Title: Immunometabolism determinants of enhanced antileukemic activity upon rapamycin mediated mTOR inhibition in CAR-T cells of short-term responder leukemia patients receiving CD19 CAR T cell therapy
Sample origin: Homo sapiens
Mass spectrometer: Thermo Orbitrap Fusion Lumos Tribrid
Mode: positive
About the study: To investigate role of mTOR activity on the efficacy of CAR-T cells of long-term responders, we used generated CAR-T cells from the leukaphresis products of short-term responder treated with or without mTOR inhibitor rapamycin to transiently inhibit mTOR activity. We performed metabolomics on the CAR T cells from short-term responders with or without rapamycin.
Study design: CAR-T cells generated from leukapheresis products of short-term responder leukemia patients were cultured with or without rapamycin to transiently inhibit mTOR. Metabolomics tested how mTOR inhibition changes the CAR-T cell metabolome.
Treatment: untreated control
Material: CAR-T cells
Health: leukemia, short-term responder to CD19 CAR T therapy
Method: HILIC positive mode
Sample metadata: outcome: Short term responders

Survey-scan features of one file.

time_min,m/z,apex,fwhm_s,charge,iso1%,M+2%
5.50,87.5114,1.8e5,20,-,-,-
5.50,776.6460,1.5e5,12,-,-,-
5.50,262.1915,1.5e5,11,-,-,-
5.50,148.1120,1.4e5,8,-,-,-
5.51,368.4251,2.1e5,9,-,-,-
5.51,336.2018,1.2e5,7,-,-,-
5.51,364.2611,3.3e5,11,-,-,-
5.51,771.5717,2.0e5,3,-,-,-
5.51,717.5612,1.8e5,13,-,-,-
5.51,199.1805,1.7e5,37,-,-,-
5.51,388.2541,1.2e5,7,-,-,-
5.52,136.0617,1.3e6,14,-,-,-
5.53,86.0600,1.3e6,10,-,-,-
5.53,755.5759,4.3e5,33,1,58,-
5.53,87.7368,1.4e5,10,-,-,-
5.53,212.1644,1.3e5,4,-,-,-
5.53,209.1536,1.3e5,9,-,-,-
5.53,376.2317,1.2e5,5,-,-,-
5.54,772.5841,1.0e6,17,1,51,-
5.54,722.5112,4.0e5,13,-,-,-
5.54,104.9923,2.9e5,7,-,-,-
5.54,87.7354,1.6e5,17,-,-,-
5.54,87.1760,1.5e5,10,-,-,-
5.55,719.5779,8.1e5,28,-,-,-
5.55,754.5364,1.5e5,5,-,-,-
5.55,130.0863,1.5e5,4,-,-,-
5.55,118.0862,1.4e5,5,-,-,-
5.55,364.1420,1.2e5,5,-,-,-
5.57,302.3057,2.1e5,18,-,-,-
5.57,87.0440,1.5e5,6,-,-,-
5.58,75.0997,6.7e5,21,-,-,-
5.58,84.0635,1.8e5,7,-,-,-
5.58,123.1168,1.6e5,8,-,-,-
5.58,254.0180,1.4e5,7,-,-,-
5.59,385.3466,1.4e5,7,-,-,-
5.60,107.0603,1.7e5,9,-,-,-
5.60,87.6254,1.6e5,21,-,-,-
5.60,702.2139,1.5e5,5,-,-,-
5.60,445.1205,1.4e5,5,-,-,-
5.61,782.6053,3.2e5,12,-,-,-
5.61,152.0473,1.8e5,6,-,-,-
5.61,214.9876,1.7e5,10,-,-,-
5.61,424.3640,1.5e5,9,-,-,-
5.62,758.6030,1.8e5,4,-,-,-
5.62,723.5152,1.7e5,9,-,-,-
5.62,681.4837,1.2e5,7,-,-,-
5.63,137.0372,2.4e5,8,-,-,-
5.63,82.9561,1.5e5,18,-,-,-
5.63,184.1081,1.2e5,8,-,-,-
5.64,137.0534,8.5e5,6,-,-,-
5.64,98.9842,2.1e5,45,-,-,-
5.64,123.0916,1.4e5,43,-,-,-
5.64,344.9406,1.3e5,7,-,-,-
5.65,137.0487,1.0e6,8,-,-,-
5.65,123.0997,6.0e5,101,-,-,-
5.65,394.3528,2.1e5,14,-,-,-
5.65,119.0352,2.0e5,15,-,-,-
5.65,554.1757,1.7e5,12,-,-,-
5.66,756.5529,4.3e5,17,1,50,-
5.67,306.0053,1.2e6,15,1,19,-
5.67,111.0917,4.2e5,3,-,-,-
5.67,102.1311,3.7e5,7,-,-,-
5.67,110.0349,3.0e5,11,-,-,-
5.67,819.6412,1.9e5,6,-,-,-
5.67,783.6087,1.8e5,17,-,-,-
5.67,731.5421,1.7e5,30,-,-,-
5.68,178.2866,4.5e5,9,-,-,-
5.69,84.5092,1.1e6,15,-,-,-
5.69,84.5108,5.3e5,14,-,-,-
5.69,84.6206,4.0e5,17,-,-,-
5.69,239.9942,2.9e5,9,-,-,-
5.69,84.6223,2.0e5,17,-,-,-
5.69,373.0982,1.4e5,5,-,-,-
5.69,203.2198,1.4e5,61,-,-,-
5.69,190.1454,1.3e5,13,-,-,-
5.69,253.1910,1.3e5,12,-,-,-
5.69,102.0549,1.2e5,5,-,-,-
5.69,94.0651,1.2e5,4,-,-,-
5.70,159.0277,5.3e5,12,-,-,-
5.70,242.2843,1.7e5,4,-,-,-
5.71,137.0512,1.1e6,10,1,13,23
5.71,102.1319,2.4e5,11,-,-,-
5.71,121.1012,2.0e5,43,-,-,-
5.71,153.1386,1.9e5,26,-,-,-
5.71,468.3894,1.5e5,11,-,-,-
5.71,141.0910,1.3e5,4,-,-,-
5.72,712.5272,4.5e5,11,-,-,-
5.72,267.2068,1.8e5,39,-,-,-
5.72,124.9998,1.6e5,11,-,-,-
5.72,452.3948,1.5e5,20,-,-,-
5.72,146.9832,1.3e5,5,-,-,-
5.72,153.0911,1.2e5,6,-,-,-
5.72,101.0597,1.2e5,7,-,-,-
5.73,211.9931,1.8e5,3,-,-,-
5.73,178.1227,1.5e5,37,-,-,-
5.73,385.3468,1.5e5,7,-,-,-
5.73,388.2544,1.5e5,5,-,-,-
5.73,134.0965,1.3e5,6,-,-,-
5.74,81.0447,8.9e5,18,-,-,-
5.74,793.5563,7.6e5,16,-,-,-
5.74,728.5579,6.2e5,18,1,42,-
5.74,690.5432,3.8e5,9,-,-,-
5.75,103.1310,1.2e6,7,-,-,-
5.75,732.5889,4.1e5,14,-,-,-
5.75,818.6376,2.7e5,14,-,-,-
5.75,713.5311,2.0e5,13,-,-,-
5.75,445.1202,1.4e5,32,-,-,-
5.76,111.0552,8.0e5,23,-,-,-
5.76,184.0734,7.4e5,45,-,-,-
5.76,554.1763,2.1e5,8,-,-,-
5.76,81.0699,1.3e5,5,-,-,-
5.76,779.5782,1.3e5,5,-,-,-
5.76,108.0807,1.8e5,68,-,-,-
5.76,290.1602,1.5e5,6,-,-,-
5.77,97.0760,7.3e5,33,-,-,-
5.77,730.5742,6.2e5,18,-,-,-
5.77,790.5374,4.2e5,18,1,58,-
5.77,258.2064,1.7e5,7,-,-,-
5.78,101.1073,6.5e5,59,-,-,-
5.78,765.6093,2.0e5,12,-,-,-
5.78,394.3527,1.5e5,85,-,-,-
5.78,180.1020,1.5e5,82,-,-,-
5.78,702.2135,1.4e5,6,-,-,-
5.79,121.9661,1.3e6,9,-,-,-
5.79,75.0997,7.1e5,8,-,-,-
5.80,123.9643,5.8e5,60,-,-,-
5.80,727.5460,3.8e5,18,-,-,-
5.80,731.5770,2.8e5,21,-,-,-
5.80,734.6024,2.1e5,8,-,-,-
5.80,723.5131,1.3e5,5,-,-,-
5.83,749.5872,8.4e5,12,-,-,-
5.83,627.5346,7.9e5,18,-,-,-
5.83,210.1601,2.9e5,60,-,-,-
5.83,81.3948,1.4e5,18,-,-,-
5.83,256.2636,1.3e5,22,-,-,-
5.83,81.3960,1.2e5,4,-,-,-
5.83,748.5277,1.2e5,2,-,-,-
5.84,103.9553,1.1e6,17,-,-,-
5.84,526.4313,1.7e5,31,-,-,-
5.84,147.9774,1.5e5,24,-,-,-
5.84,334.1863,1.2e5,19,-,-,-
5.85,75.0997,6.9e5,3,-,-,-
5.85,148.1120,1.9e5,40,-,-,-
5.85,256.1756,1.4e5,14,-,-,-
5.85,473.2642,1.3e5,3,-,-,-
5.85,85.3961,1.2e5,12,-,-,-
5.86,628.5382,3.9e5,15,-,-,-
5.86,531.4078,1.7e5,75,-,-,-
5.86,85.3947,1.6e5,15,-,-,-
5.86,714.5430,1.2e5,11,-,-,-
5.86,333.3348,1.2e5,4,-,-,-
5.87,766.5373,1.2e6,20,-,-,-
5.87,100.0756,6.4e5,4,-,-,-
5.87,750.5895,1.8e5,14,-,-,-
5.87,172.1332,1.4e5,17,-,-,-
5.88,794.5680,1.3e6,25,-,-,-
5.88,796.5833,1.1e6,14,1,47,-
5.88,274.2742,3.8e5,223,-,-,-
5.88,399.2506,2.5e5,5,-,-,-
5.88,372.1016,1.8e5,25,-,-,-
5.88,297.0826,1.7e5,15,-,-,-
5.88,157.1335,1.4e5,32,-,-,-
5.88,625.5189,1.3e5,19,-,-,-
5.89,142.1227,1.8e5,28,-,-,-
5.89,230.2480,1.7e5,26,-,-,-
5.89,299.0620,1.6e5,24,-,-,-
5.89,209.1536,1.5e5,65,-,-,-
5.89,242.2844,1.4e5,17,-,-,-
5.90,496.4208,1.2e5,10,-,-,-
5.91,767.5410,6.2e5,19,-,-,-
5.91,120.0807,3.3e5,12,-,-,-
5.91,272.1858,1.9e5,49,-,-,-
5.91,187.9569,1.9e5,34,-,-,-
5.91,468.3895,1.5e5,81,-,-,-
5.91,81.7315,1.2e5,15,-,-,-
5.92,139.1229,8.9e5,53,-,-,-
5.92,795.5719,6.2e5,22,-,-,-
5.92,730.5379,3.4e5,30,-,-,-
5.92,561.5242,2.0e5,17,-,-,-
5.92,137.0961,1.9e5,8,-,-,-
5.92,119.0855,1.5e5,73,-,-,-
5.92,254.0243,1.3e5,9,-,-,-
5.93,723.5996,1.2e5,10,-,-,-
5.93,111.0553,1.1e6,8,-,-,-
5.93,81.6186,4.5e5,13,-,-,-
5.93,81.7301,1.9e5,14,-,-,-
5.93,253.1910,1.3e5,4,-,-,-
5.93,101.0709,1.2e5,6,-,-,-
5.93,154.1226,1.2e5,16,-,-,-
5.94,81.0447,7.9e5,8,-,-,-
5.94,100.0756,6.9e5,3,-,-,-
5.94,81.6201,2.5e5,12,-,-,-
5.94,707.5776,2.1e5,14,-,-,-
5.95,178.2875,2.8e5,7,-,-,-
5.95,454.4256,1.9e5,71,1,44,-
5.95,196.1260,1.7e5,35,-,-,-
5.95,84.0637,1.6e5,19,-,-,-
5.95,203.1390,1.6e5,23,-,-,-
5.95,702.2142,1.3e5,3,-,-,-
5.96,169.0859,1.7e5,27,-,-,-
